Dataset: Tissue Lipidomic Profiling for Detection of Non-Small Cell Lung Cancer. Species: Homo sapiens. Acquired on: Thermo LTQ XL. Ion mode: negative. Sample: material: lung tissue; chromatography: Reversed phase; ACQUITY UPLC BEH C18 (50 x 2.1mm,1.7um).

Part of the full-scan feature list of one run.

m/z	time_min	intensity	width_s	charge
702.5113	8.77	5.2e4	17	-
789.6104	8.79	3.7e5	22	-
142.0494	8.79	6.7e4	36	-
877.9926	8.79	6.5e4	31	-
864.6096	8.79	6.4e4	8	-
297.2428	8.79	5.5e4	20	-
179.0547	8.79	5.4e4	10	-
786.5648	8.79	5.3e4	8	-
135.0014	8.79	5.2e4	35	-
138.0081	8.79	4.9e4	15	-
115.0020	8.79	3.4e4	8	-
222.0146	8.81	1.2e5	102	-
204.0038	8.81	8.7e4	27	-
269.2115	8.81	7.1e4	20	-
821.5998	8.81	5.8e4	10	-
698.9091	8.81	5.2e4	7	-
179.0449	8.81	5.0e4	27	-
868.6047	8.83	1.5e5	15	1
106.0030	8.83	1.0e5	113	-
713.5321	8.83	8.3e4	29	-
227.0200	8.83	8.0e4	110	-
828.6319	8.83	5.8e4	23	-
248.9725	8.83	5.5e4	37	-
228.0152	8.83	5.1e4	57	-
149.9962	8.83	4.8e4	9	-
122.0329	8.83	3.3e4	7	-
841.5772	8.84	4.0e5	44	1
841.6439	8.84	3.6e5	12	-
150.0010	8.84	5.4e4	8	-
194.0194	8.84	5.1e4	7	-
163.0023	8.84	4.5e4	17	-
327.2533	8.84	4.2e4	13	-
159.1012	8.84	3.3e4	14	-
686.5722	8.86	7.4e4	13	-
255.2322	8.86	6.7e4	12	-
158.0345	8.86	4.5e4	13	-
204.9879	8.86	4.5e4	53	-
209.0092	8.88	5.3e4	38	-
154.0131	8.88	3.8e4	13	-
746.5483	8.88	3.5e4	10	-
140.0239	8.88	3.1e4	7	-
801.5638	8.90	3.7e5	39	-
136.9976	8.90	1.8e5	13	-
164.0087	8.90	1.4e5	31	-
201.0042	8.90	1.3e5	258	-
767.5845	8.90	9.0e4	21	-
815.6275	8.90	6.4e4	20	-
609.5280	8.90	4.3e4	13	-
117.0178	8.90	4.3e4	32	-
873.6697	8.92	1.6e5	38	1
842.6481	8.92	1.6e5	18	-
121.9980	8.92	9.9e4	65	-
704.5590	8.92	6.3e4	13	-
771.5671	8.92	4.5e4	16	-
184.0251	8.92	4.1e4	14	-
808.5896	8.92	3.5e4	9	-
801.6112	8.94	5.8e4	29	-
179.0548	8.94	5.5e4	15	-
139.0133	8.94	5.5e4	17	-
125.0228	8.94	5.2e4	37	-
734.4983	8.94	5.1e4	10	-
173.1169	8.94	3.6e4	58	-
866.6270	8.96	1.7e5	28	1
908.6376	8.96	1.2e5	37	-
847.6528	8.96	6.9e4	22	-
849.5487	8.96	4.4e4	50	-
626.5364	8.96	3.0e4	18	-
899.6023	8.98	4.9e4	14	-
193.0856	8.98	3.8e4	10	-
231.0149	8.98	3.8e4	60	-
295.2271	8.98	2.8e4	12	-
789.4856	9.00	7.4e4	12	-
149.0229	9.00	5.9e4	23	-
235.9251	9.00	4.5e4	15	-
150.9900	9.00	4.4e4	116	-
872.5658	9.00	3.9e4	15	-
793.6097	9.02	1.0e5	10	-
231.9990	9.02	4.9e4	81	-
112.0023	9.02	4.0e4	14	-
180.9720	9.02	3.8e4	27	-
117.0541	9.02	3.7e4	28	-
136.8615	9.02	3.2e4	7	-
870.6176	9.02	3.0e4	20	-
664.5111	9.04	5.4e4	14	-
209.0656	9.04	4.5e4	22	-
155.0348	9.04	4.5e4	32	-
784.5107	9.04	4.1e4	8	-
139.0022	9.04	4.0e4	28	-
101.0227	9.04	3.8e4	48	-
856.5348	9.04	3.6e4	14	-
223.1329	9.04	3.0e4	9	-
772.5929	9.06	5.8e4	12	-
850.5548	9.06	5.0e4	19	-
157.0140	9.06	4.5e4	9	-
739.5116	9.06	4.4e4	15	-
843.6513	9.06	4.4e4	9	-
127.0133	9.06	4.1e4	56	-
950.5965	9.06	4.1e4	9	-
149.9753	9.06	3.3e4	10	-
122.0319	9.06	3.0e4	22	-
185.1170	9.06	2.8e4	14	-
817.6144	9.08	2.8e5	42	-
761.5802	9.08	4.1e4	14	-
648.9129	9.08	4.0e4	10	-
841.6148	9.09	5.3e5	24	1
160.9978	9.09	1.3e5	258	-
815.5973	9.09	1.1e5	25	-
116.0337	9.09	7.6e4	36	-
111.0071	9.09	6.9e4	57	-
904.5141	9.09	4.7e4	15	-
731.5763	9.09	4.2e4	12	-
899.5642	9.09	4.1e4	14	-
789.4511	9.09	4.0e4	10	-
960.0214	9.09	3.9e4	8	-
172.0966	9.09	3.5e4	20	-
115.0021	9.09	3.3e4	6	-
121.0027	9.11	4.8e5	64	1
788.4820	9.11	1.1e5	31	-
135.9694	9.11	4.9e4	132	-
194.0194	9.11	4.3e4	35	-
213.9882	9.11	4.3e4	25	-
788.4269	9.11	3.8e4	7	-
152.0338	9.11	3.8e4	31	-
691.5111	9.11	3.6e4	15	-
215.1277	9.11	3.5e4	16	-
237.0255	9.11	3.2e4	14	-
167.0700	9.11	3.1e4	8	-
188.0089	9.13	1.4e5	87	-
155.0083	9.13	7.8e4	88	-
784.9559	9.13	5.3e4	20	-
187.0248	9.13	4.7e4	28	-
149.0454	9.13	4.3e4	236	-
109.0391	9.13	3.7e4	15	-
136.0389	9.13	3.3e4	16	-
734.4983	9.13	3.0e4	12	-
133.0028	9.13	2.8e4	7	-
154.0131	9.13	2.7e4	15	-
814.5945	9.15	1.8e5	39	-
207.9989	9.15	1.1e5	230	-
207.0035	9.15	3.2e4	9	-
854.6482	9.15	3.1e4	10	-
233.1538	9.17	5.5e4	14	-
159.0015	9.17	4.8e4	10	-
150.0011	9.17	4.6e4	21	-
181.0704	9.17	4.4e4	27	-
765.5271	9.17	4.2e4	53	-
532.9240	9.17	3.5e4	15	-
845.6091	9.19	1.1e5	39	1
568.5300	9.19	6.9e4	35	-
600.5019	9.19	6.5e4	41	-
163.0387	9.19	3.8e4	12	-
125.8984	9.19	2.8e4	6	-
893.6470	9.21	8.8e4	21	-
109.0027	9.21	3.5e4	12	-
158.9771	9.21	3.1e4	12	-
163.0246	9.23	4.8e4	23	-
151.0386	9.23	4.1e4	24	-
1011.1977	9.23	3.1e4	6	-
116.0238	9.25	1.0e5	32	-
784.5114	9.25	4.3e4	14	-
906.6197	9.25	4.0e4	23	-
311.2221	9.25	3.2e4	36	-
892.6419	9.27	1.6e5	21	-
203.0199	9.27	1.4e5	50	-
164.0087	9.27	1.2e5	282	-
846.5475	9.27	4.9e4	10	-
139.9973	9.27	3.7e4	16	-
139.0385	9.27	3.2e4	6	-
844.6063	9.29	2.5e5	37	-
136.9977	9.29	1.9e5	34	-
194.0095	9.29	4.9e4	31	-
112.0024	9.29	4.7e4	45	-
109.9979	9.29	4.1e4	23	-
184.0250	9.29	3.8e4	26	-
122.0061	9.29	2.9e4	12	-
824.5788	9.31	7.1e4	23	-
458.4209	9.31	3.9e4	22	-
121.0391	9.31	3.8e4	28	-
162.9811	9.31	3.6e4	9	-
582.5328	9.31	3.1e4	9	-
325.2169	9.31	2.9e4	10	-
126.0010	9.31	2.8e4	7	-
928.5930	9.31	2.8e4	9	-
821.6012	9.31	2.7e4	8	-
675.5152	9.33	2.8e5	27	-
594.5456	9.33	1.6e5	23	1
851.5629	9.33	5.7e4	42	-
843.6273	9.33	5.5e4	30	-
872.5650	9.33	4.3e4	9	-
704.5225	9.33	3.8e4	8	-
176.9608	9.33	3.7e4	24	-
115.0021	9.33	3.5e4	23	-
149.9753	9.33	3.2e4	10	-
127.0385	9.33	3.0e4	17	-
197.0092	9.33	2.9e4	19	-
240.0153	9.33	2.8e4	10	-
149.9899	9.35	3.8e4	8	-
611.5422	9.35	3.5e4	8	-
133.0126	9.37	2.4e5	22	-
234.0146	9.37	4.5e4	8	-
107.0234	9.37	4.1e4	39	-
221.1537	9.37	4.1e4	17	-
741.5254	9.37	4.1e4	15	-
177.0180	9.37	3.3e4	20	-
122.0323	9.37	3.2e4	12	-
671.4648	9.37	3.0e4	17	-
207.0036	9.37	2.9e4	13	-
143.0344	9.37	2.6e4	9	-
676.5176	9.38	9.0e4	14	-
739.5456	9.38	5.3e4	30	-
295.2272	9.38	3.4e4	12	-
187.8879	9.38	3.1e4	17	-
141.0542	9.38	3.0e4	12	-
771.5628	9.40	1.1e5	21	-
739.5114	9.40	3.8e4	16	-
243.0614	9.40	3.6e4	8	-
795.5160	9.40	3.5e4	14	-
602.5183	9.40	3.4e4	10	-
231.9307	9.42	4.7e5	23	-
187.6372	9.42	5.5e4	23	-
966.1970	9.42	5.4e4	20	1
235.9251	9.42	5.2e4	16	-
145.0855	9.42	4.6e4	200	-
960.0227	9.42	4.1e4	22	-
956.6223	9.42	3.9e4	8	-
188.9408	9.42	3.3e4	15	-
1149.2509	9.42	3.2e4	7	-
219.0146	9.42	2.8e4	37	-
915.5916	9.44	1.7e5	21	1
877.5794	9.44	1.1e5	14	-
165.0180	9.44	4.6e4	53	-
481.3313	9.44	3.8e4	41	-
306.0828	9.44	3.6e4	9	-
175.1331	9.44	2.7e4	5	-
139.0055	9.46	1.1e5	29	-
796.9560	9.46	6.2e4	26	2
143.0698	9.46	5.3e4	92	-
891.6795	9.46	5.0e4	15	-
1168.7472	9.46	4.6e4	12	2
188.9929	9.46	3.3e4	17	-
147.0285	9.46	3.1e4	13	-
147.0184	9.46	2.9e4	10	-
259.0218	9.46	2.7e4	10	-
818.5328	9.48	1.2e5	32	1
732.5447	9.48	5.7e4	21	-
130.0395	9.48	4.9e4	36	-
137.0341	9.48	4.5e4	47	-
189.0070	9.48	3.8e4	32	-
744.5179	9.48	3.1e4	15	-
730.5377	9.50	4.0e5	27	-
761.5343	9.50	1.5e5	49	-
941.6117	9.50	4.6e4	20	-
877.4887	9.50	3.9e4	6	-
818.6206	9.50	3.4e4	9	-
127.9722	9.50	3.0e4	27	-
367.2634	9.52	9.1e4	31	-
197.1171	9.52	3.5e4	9	-
965.1948	9.54	5.3e4	10	-
1142.7323	9.54	4.9e4	20	-
871.6567	9.54	4.4e4	36	-
458.4208	9.54	4.1e4	36	-
157.0140	9.54	3.6e4	15	-
221.1536	9.54	3.5e4	7	-
653.5158	9.54	2.6e4	9	-
731.5422	9.56	2.1e5	23	-
884.5363	9.56	6.5e4	10	-
1155.7404	9.56	6.5e4	8	-
232.9308	9.56	5.4e4	17	-
180.0038	9.56	4.3e4	59	-
874.6731	9.56	3.7e4	8	-
285.2063	9.56	2.8e4	14	-
117.0541	9.56	2.6e4	14	-
772.5491	9.58	5.3e5	44	1
133.9980	9.58	5.0e5	12	-
265.1474	9.58	8.6e4	210	-
368.2668	9.58	4.1e4	19	-
176.9608	9.58	3.3e4	27	-
671.4648	9.58	2.9e4	7	-
109.9979	9.58	2.9e4	15	-
599.5442	9.58	2.8e4	19	-
860.5376	9.60	7.1e4	27	-
1143.2348	9.60	5.6e4	26	-
505.3314	9.60	5.5e4	32	-
1124.7315	9.60	5.0e4	21	-
338.1968	9.60	4.5e4	27	-
879.5929	9.60	4.0e4	27	-
142.0395	9.60	3.6e4	35	-
849.5863	9.60	3.0e4	16	-
167.0348	9.60	2.8e4	13	-
781.5635	9.62	1.2e5	20	-
139.0055	9.62	1.1e5	31	-
290.0875	9.62	4.4e4	19	-
912.5659	9.62	4.2e4	20	-
134.8931	9.62	3.9e4	52	-
898.5807	9.62	2.8e4	14	-
646.5774	9.62	2.6e4	6	-
904.6186	9.64	5.8e4	13	-
858.5208	9.64	4.4e4	36	-
783.9475	9.64	4.0e4	9	-
909.5490	9.64	3.8e4	44	-
113.9873	9.64	3.3e4	32	-
311.2222	9.64	3.2e4	16	-
137.0340	9.66	3.4e4	8	-
906.6207	9.66	2.6e4	10	-
249.9773	9.67	1.2e5	5	-
764.4474	9.67	9.4e4	17	-
764.5230	9.67	4.6e4	8	-
308.0981	9.67	4.6e4	16	-
946.0118	9.67	4.5e4	21	-
311.2009	9.67	3.6e4	9	-
159.1012	9.67	3.5e4	29	-
1176.7602	9.69	9.8e4	23	1
870.6651	9.69	4.8e4	13	-
299.2586	9.69	3.2e4	7	-
152.0338	9.69	3.2e4	14	-
224.8024	9.69	3.1e4	16	-
215.9927	9.69	3.1e4	6	-
186.0044	9.69	3.1e4	9	-
221.0302	9.71	3.4e4	19	-
133.0392	9.71	3.2e4	26	-
163.0386	9.71	2.9e4	21	-
381.2791	9.71	2.7e4	10	-
163.0246	9.71	2.6e4	24	-
762.9428	9.73	4.8e5	20	2
221.1536	9.73	4.0e4	12	-
133.0126	9.75	2.5e5	26	-
1157.7500	9.75	7.0e4	19	-
1143.7364	9.75	6.9e4	29	2
647.4651	9.75	4.7e4	38	-
206.0195	9.75	3.8e4	71	-
162.9812	9.75	3.1e4	19	-
782.5653	9.75	2.9e4	22	-
850.6180	9.77	5.3e4	15	-
157.0493	9.77	5.0e4	57	-
532.9244	9.77	3.2e4	28	-
112.9976	9.77	3.0e4	7	-
177.0180	9.77	2.8e4	8	-
1156.7474	9.79	9.5e4	27	2
119.0234	9.79	8.2e4	26	-
788.9592	9.79	4.5e4	24	-
175.0247	9.79	4.2e4	74	-
130.0394	9.79	4.0e4	20	-
167.0084	9.79	3.5e4	10	-
166.0136	9.79	2.6e4	6	-
148.9978	9.81	4.4e5	59	1
602.5082	9.81	3.2e5	24	-
564.5343	9.81	1.1e5	22	-
1158.2512	9.81	4.5e4	16	-
745.5496	9.81	3.6e4	9	-
772.5171	9.81	3.5e4	16	-
158.9770	9.81	3.2e4	12	-
199.0962	9.81	2.9e4	15	-
155.0346	9.81	2.8e4	17	-
703.5426	9.83	2.4e5	39	-
874.5778	9.83	9.2e4	23	1
599.5435	9.83	3.9e4	14	-
1145.2426	9.83	3.6e4	7	-
201.6491	9.83	3.3e4	13	-
754.5641	9.85	1.7e5	29	-
1170.2579	9.85	8.5e4	22	-
283.1908	9.85	3.8e4	28	-
127.0384	9.85	2.7e4	6	-
746.5677	9.87	1.4e5	15	-
909.6418	9.87	6.5e4	35	-
281.2478	9.87	4.7e4	74	-
786.5633	9.87	4.1e4	17	-
692.4458	9.87	2.7e4	17	-
181.0503	9.87	2.6e4	9	-
601.5154	9.89	4.6e5	26	-
603.5116	9.89	1.4e5	21	1
598.5402	9.89	8.5e4	16	-
115.0020	9.89	5.7e4	23	-
757.5571	9.89	5.2e4	30	-
209.0092	9.89	4.6e4	50	-
126.0010	9.89	4.5e4	27	-
189.0064	9.89	3.2e4	17	-
109.0027	9.89	3.2e4	14	-
112.9860	9.89	3.1e4	15	-
204.9878	9.89	3.1e4	10	-
866.5892	9.91	4.0e5	60	1
1169.7572	9.91	7.4e4	22	-
223.0273	9.91	5.4e4	12	-
565.5382	9.91	4.9e4	15	-
871.6167	9.91	4.8e4	22	-
151.0385	9.91	4.2e4	30	-
653.5162	9.91	3.4e4	16	-
908.6369	9.93	1.3e5	24	-
743.6070	9.93	7.7e4	19	-
134.0456	9.93	4.3e4	69	-
157.0855	9.93	4.2e4	70	-
138.0082	9.93	4.1e4	52	-
1155.7699	9.93	4.0e4	8	-
127.9722	9.93	3.5e4	13	-
179.0448	9.93	3.5e4	31	-
140.0238	9.93	3.1e4	7	-
764.5548	9.95	4.5e5	26	1
777.9570	9.95	5.7e4	12	-
239.0586	9.95	5.5e4	27	-
165.0395	9.95	5.5e4	16	-
1171.2602	9.95	3.4e4	10	-
